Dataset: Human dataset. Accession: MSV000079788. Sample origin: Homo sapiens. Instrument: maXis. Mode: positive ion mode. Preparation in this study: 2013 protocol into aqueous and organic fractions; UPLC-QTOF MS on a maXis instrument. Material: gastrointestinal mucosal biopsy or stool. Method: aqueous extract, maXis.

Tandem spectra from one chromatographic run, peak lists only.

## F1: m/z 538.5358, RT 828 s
+++ (30-100%): [264.277]
++ (10-30%): [252.276, 265.280, 282.287]
+ (0-10%): [253.280, 266.283, 283.289, 520.525]

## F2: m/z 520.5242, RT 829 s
+++ (30-100%): [264.276]
++ (10-30%): [252.275, 265.280, 282.284]
+ (0-10%): [137.142, 190.904, 256.269, 264.200, 283.290, 518.461]

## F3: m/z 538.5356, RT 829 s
+++ (30-100%): [264.276]
++ (10-30%): [252.276, 265.279, 282.287]
+ (0-10%): [253.279, 256.274, 266.281, 283.288, 520.521, 521.521]

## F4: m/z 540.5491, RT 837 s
+++ (30-100%): [256.267, 264.277, 266.293, 282.293, 284.303, 522.541, 523.540]
++ (10-30%): [253.219, 327.234, 523.596]

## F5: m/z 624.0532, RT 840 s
+++ (30-100%): [622.047]
++ (10-30%): [540.021]
+ (0-10%): [351.968, 393.981, 413.991, 456.000, 476.010, 478.004, 558.032, 624.049]

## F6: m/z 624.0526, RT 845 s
+++ (30-100%): [622.047]
++ (10-30%): [540.021]
+ (0-10%): [351.969, 393.982, 413.986, 415.984, 476.005, 478.003, 558.031, 624.050]

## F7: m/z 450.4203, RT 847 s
+++ (30-100%): [450.420]
++ (10-30%): [213.061, 406.704, 448.279, 448.320, 448.403]
+ (0-10%): [113.001, 118.086, 255.068, 437.442]

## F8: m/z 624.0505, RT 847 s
+++ (30-100%): [622.047]
++ (10-30%): [540.022]
+ (0-10%): [331.963, 351.968, 393.978, 456.000, 476.005, 478.003, 558.031, 624.051]

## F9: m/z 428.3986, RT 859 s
+++ (30-100%): [428.399]
++ (10-30%): [165.108]
+ (0-10%): [149.929, 175.033, 176.070, 223.043, 251.899, 258.194, 311.273, 426.378]

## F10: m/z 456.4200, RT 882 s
+++ (30-100%): [456.419]
++ (10-30%): [149.137, 158.965, 161.017, 453.264, 454.490]
+ (0-10%): [172.038, 321.237, 325.200, 341.273]

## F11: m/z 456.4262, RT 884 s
+++ (30-100%): [456.423]
++ (10-30%): [345.236, 391.237]
+ (0-10%): [158.962, 203.176, 255.127, 261.111, 321.243, 343.222, 454.366]

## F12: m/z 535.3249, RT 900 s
+++ (30-100%): [535.325]
++ (10-30%): [301.144, 449.225, 503.221, 533.485]
+ (0-10%): [155.127, 160.030, 240.963, 242.936, 417.224]

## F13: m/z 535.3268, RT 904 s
+++ (30-100%): [535.325]
++ (10-30%): [162.049, 170.057, 170.916, 212.107, 233.030, 343.233, 355.189, 471.182, 533.354]

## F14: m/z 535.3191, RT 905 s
+++ (30-100%): [535.322]
++ (10-30%): [132.984, 133.087, 255.054, 311.113, 366.710, 382.106, 399.143, 469.255, 492.720]

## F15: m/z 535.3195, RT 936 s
+++ (30-100%): [535.324]
++ (10-30%): [54.924, 158.962, 162.046, 169.896, 228.955, 252.874, 301.217, 313.157, 399.177]

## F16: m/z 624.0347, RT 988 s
+++ (30-100%): [622.029]
++ (10-30%): [540.006]
+ (0-10%): [393.970, 415.972, 455.985, 475.993, 477.987, 558.014, 624.032]

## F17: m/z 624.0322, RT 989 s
+++ (30-100%): [622.029]
++ (10-30%): [540.006]
+ (0-10%): [393.970, 413.975, 415.970, 455.987, 475.992, 477.989, 558.016, 624.033]

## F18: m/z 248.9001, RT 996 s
+++ (30-100%): [113.964, 115.959, 133.971, 148.088]
++ (10-30%): [124.087, 178.888, 192.908, 203.876, 221.909, 228.992]

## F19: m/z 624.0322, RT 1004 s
+++ (30-100%): [622.029]
++ (10-30%): [540.004]
+ (0-10%): [393.970, 413.975, 415.971, 455.986, 475.992, 477.988, 558.015, 624.032]

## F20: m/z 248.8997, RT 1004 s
+++ (30-100%): [115.959]
++ (10-30%): [133.970, 138.903, 148.088, 156.889, 162.977, 174.898, 178.920, 199.875, 220.881]

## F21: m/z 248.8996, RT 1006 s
+++ (30-100%): [115.958, 133.968]
++ (10-30%): [113.963, 116.962, 127.887, 128.897, 156.885, 174.900]
+ (0-10%): [100.924, 185.925]

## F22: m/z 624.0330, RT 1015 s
+++ (30-100%): [622.029]
++ (10-30%): [540.005]
+ (0-10%): [393.970, 413.978, 455.986, 475.992, 477.988, 558.014, 624.032]

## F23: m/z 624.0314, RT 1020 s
+++ (30-100%): [622.028]
++ (10-30%): [540.005]
+ (0-10%): [393.970, 413.975, 455.984, 475.992, 477.987, 558.014]

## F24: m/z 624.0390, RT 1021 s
+++ (30-100%): [622.036]
++ (10-30%): [540.011]
+ (0-10%): [393.975, 455.991, 475.997, 477.994, 558.021, 624.039]

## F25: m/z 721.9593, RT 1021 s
+++ (30-100%): [701.966]
++ (10-30%): [175.003, 318.794, 323.914, 453.959, 480.313, 504.652, 644.001, 677.985, 711.962]
